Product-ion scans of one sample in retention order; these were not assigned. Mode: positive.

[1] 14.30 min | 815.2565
peak_list = [(149.0438, 14), (167.0565, 39), (221.0820, 12), (225.0432, 23), (239.0951, 77), (281.0532, 16), (285.0100, 28), (286.0071, 12), (299.0639, 100), (300.0624, 34), (301.0598, 12), (344.9778, 13), (355.0697, 90), (356.0725, 37), (357.0676, 25), (359.0268, 30), (373.0767, 12), (415.0375, 26)]

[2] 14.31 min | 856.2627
peak_list = [(223.0656, 35), (225.0591, 19), (285.0098, 26), (286.0108, 19), (299.0621, 41), (300.0623, 25), (301.0641, 35), (355.0738, 59), (356.0721, 85), (357.0671, 100), (358.0705, 54), (359.0266, 31), (359.0668, 18), (360.0309, 31), (361.0265, 35), (362.0272, 18), (374.0909, 19), (431.0888, 18)]

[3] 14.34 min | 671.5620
peak_list = [(95.0851, 49), (113.0586, 37), (277.2498, 100), (278.2573, 57), (295.2588, 80), (309.2424, 73), (342.9832, 30), (365.3079, 32), (377.2636, 76), (572.4574, 34), (611.5020, 34), (622.0098, 37)]

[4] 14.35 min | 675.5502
peak_list = [(295.2616, 5), (321.2436, 19), (377.2650, 100), (378.2685, 9), (401.2713, 12), (672.5112, 14), (673.5338, 5)]

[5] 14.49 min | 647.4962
peak_list = [(147.1169, 30), (173.1311, 17), (189.1668, 17), (190.1639, 22), (277.1072, 15), (291.1176, 34), (292.1189, 17), (347.1747, 100), (348.1857, 18), (403.2549, 24), (441.2924, 99), (442.2989, 39), (592.3809, 16)]

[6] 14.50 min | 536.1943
peak_list = [(167.0527, 28), (225.0445, 10), (239.0960, 18), (262.2492, 30), (263.2560, 9), (281.0486, 11), (282.2805, 32), (299.0615, 100), (300.0663, 22), (301.0544, 14), (336.8090, 8), (344.9787, 29), (359.0263, 13), (360.0276, 7), (381.7954, 8), (415.0376, 13), (416.0370, 8), (489.8004, 8)]

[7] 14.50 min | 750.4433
peak_list = [(118.0880, 3), (378.2716, 3), (619.4653, 8), (620.4810, 3), (638.4908, 3), (695.3462, 4), (709.2852, 7), (709.3774, 100), (710.2377, 3), (710.2865, 3), (710.3796, 40), (711.3733, 50), (712.3816, 10), (731.4738, 4)]

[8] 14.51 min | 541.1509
peak_list = [(103.0908, 11), (167.0548, 12), (235.1325, 10), (256.2656, 100), (257.2612, 16), (274.2738, 14), (282.2854, 14), (283.2668, 53), (284.2614, 14), (284.2920, 31), (299.0630, 12), (300.0603, 30), (311.2974, 52), (312.2992, 25), (419.0493, 11)]

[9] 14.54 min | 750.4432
peak_list = [(89.0580, 3), (311.2545, 3), (403.2869, 5), (495.2791, 3), (497.3136, 3), (619.4702, 3), (620.4712, 3), (637.4682, 3), (693.3502, 4), (694.3578, 2), (709.2335, 2), (709.3788, 100), (710.2612, 3), (710.3829, 45), (711.3768, 50), (712.3179, 3), (712.3802, 13), (732.4655, 2)]

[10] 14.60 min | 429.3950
peak_list = [(107.0807, 6), (135.0774, 5), (137.0992, 7), (139.0748, 10), (149.0946, 11), (163.1133, 21), (164.0832, 6), (165.0911, 100), (173.1346, 6), (176.0826, 6), (177.0888, 11), (179.1052, 9), (191.1037, 7), (201.1344, 9), (205.1208, 13), (219.1400, 6), (233.1471, 6), (427.3028, 9)]

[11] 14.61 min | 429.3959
peak_list = [(119.0872, 5), (135.0793, 11), (137.0940, 6), (149.0968, 8), (159.1173, 4), (163.1118, 16), (164.0823, 9), (165.0913, 100), (166.0928, 7), (175.1092, 6), (177.0896, 11), (187.1100, 5), (191.1064, 18), (192.1099, 4), (201.1284, 4), (205.1222, 22), (219.1324, 6), (233.1556, 4)]

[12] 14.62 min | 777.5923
peak_list = [(117.0918, 27), (184.0735, 53), (497.3058, 99), (498.3058, 33), (521.3074, 100), (775.5836, 32)]

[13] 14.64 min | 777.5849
peak_list = [(109.1007, 9), (145.0510, 7), (148.1243, 7), (202.0722, 6), (203.0518, 12), (239.2300, 7), (243.0816, 14), (263.2493, 8), (313.2695, 25), (314.2852, 7), (337.2721, 12), (341.2722, 7), (497.3114, 87), (498.3112, 31), (499.2334, 7), (499.3116, 9), (521.3065, 100), (522.3098, 23)]

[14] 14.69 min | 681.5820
peak_list = [(110.1088, 21), (151.1487, 32), (307.2834, 20), (402.2640, 27), (403.2778, 100), (404.2797, 39)]

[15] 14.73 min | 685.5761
peak_list = [(81.0338, 14), (147.1179, 13), (227.0675, 16), (323.2592, 90), (324.2636, 15), (385.2697, 46), (402.2712, 21), (575.4976, 18), (623.4879, 17), (625.5180, 31), (626.5202, 12), (683.5172, 100)]

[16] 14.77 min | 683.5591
peak_list = [(109.1030, 5), (135.1192, 5), (161.1328, 8), (257.2271, 5), (303.2615, 5), (319.2624, 5), (321.2446, 31), (323.2697, 11), (385.2665, 6), (401.1882, 5), (401.2643, 100), (402.2686, 32), (403.2744, 8), (621.4813, 7), (681.5026, 41)]

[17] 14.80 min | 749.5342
peak_list = [(117.0902, 6), (163.1436, 4), (277.1770, 5), (325.2074, 4), (375.2003, 5), (401.2663, 50), (402.2754, 16), (590.4647, 5), (598.4930, 4), (619.4675, 4), (620.4748, 4), (637.4775, 5), (681.5004, 100), (682.4383, 6), (682.5088, 61), (683.5059, 10), (709.3829, 11), (710.3722, 8)]

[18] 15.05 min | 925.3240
peak_list = [(223.0646, 22), (224.0676, 8), (225.0503, 10), (285.0122, 12), (299.0650, 27), (303.0201, 8), (355.0703, 100), (356.0724, 32), (357.0710, 20), (359.0292, 37), (360.0284, 12), (371.1037, 29), (372.1002, 8), (373.0944, 12), (429.0903, 33), (430.0921, 14), (431.1012, 8), (445.1211, 10)]

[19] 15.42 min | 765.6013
peak_list = [(403.2834, 91), (404.2840, 46), (619.4440, 47), (705.5394, 100)]

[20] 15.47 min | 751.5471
peak_list = [(113.0515, 4), (177.1203, 4), (401.2658, 49), (402.2690, 19), (403.2848, 20), (581.4996, 6), (619.4833, 5), (625.4546, 7), (637.4918, 6), (683.5220, 100), (684.5303, 46), (685.4880, 5), (685.5281, 20), (686.5386, 4), (709.3691, 14), (710.3781, 6), (711.3809, 9)]

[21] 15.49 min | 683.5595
peak_list = [(125.0200, 5), (401.2644, 100), (402.2691, 25), (403.2755, 15), (404.2853, 5), (581.4882, 4)]

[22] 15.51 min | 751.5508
peak_list = [(327.2316, 2), (401.2653, 69), (402.2714, 18), (683.5214, 100), (684.5220, 42), (685.5218, 11), (709.3702, 3), (710.3759, 2)]

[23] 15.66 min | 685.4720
peak_list = [(184.9792, 100)]

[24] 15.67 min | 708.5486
peak_list = [(383.1381, 2), (439.2023, 18), (440.1997, 4), (495.2662, 100), (496.2715, 20), (497.2677, 2), (551.3292, 85), (552.3303, 33), (553.3441, 7), (607.3903, 57), (608.3898, 21), (609.4009, 7), (663.4553, 32), (664.4554, 18), (665.4500, 4)]

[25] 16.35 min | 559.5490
peak_list = [(287.0887, 100), (353.1599, 97)]

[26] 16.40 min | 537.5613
peak_list = [(134.9734, 3), (137.0518, 3), (256.2644, 16), (281.2891, 13), (282.2273, 4), (282.2790, 100), (283.2764, 11), (284.2889, 6), (299.3022, 10), (311.2946, 3), (326.8326, 3)]

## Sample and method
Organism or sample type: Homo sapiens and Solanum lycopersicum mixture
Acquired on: maXis
Run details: serum percent: 0; extract: 70/30 methanol/water, SPE Oasis HLB; material: mixture of human serum (NIST SRM 1950), human fecal extracts and tomato seedling extract
Data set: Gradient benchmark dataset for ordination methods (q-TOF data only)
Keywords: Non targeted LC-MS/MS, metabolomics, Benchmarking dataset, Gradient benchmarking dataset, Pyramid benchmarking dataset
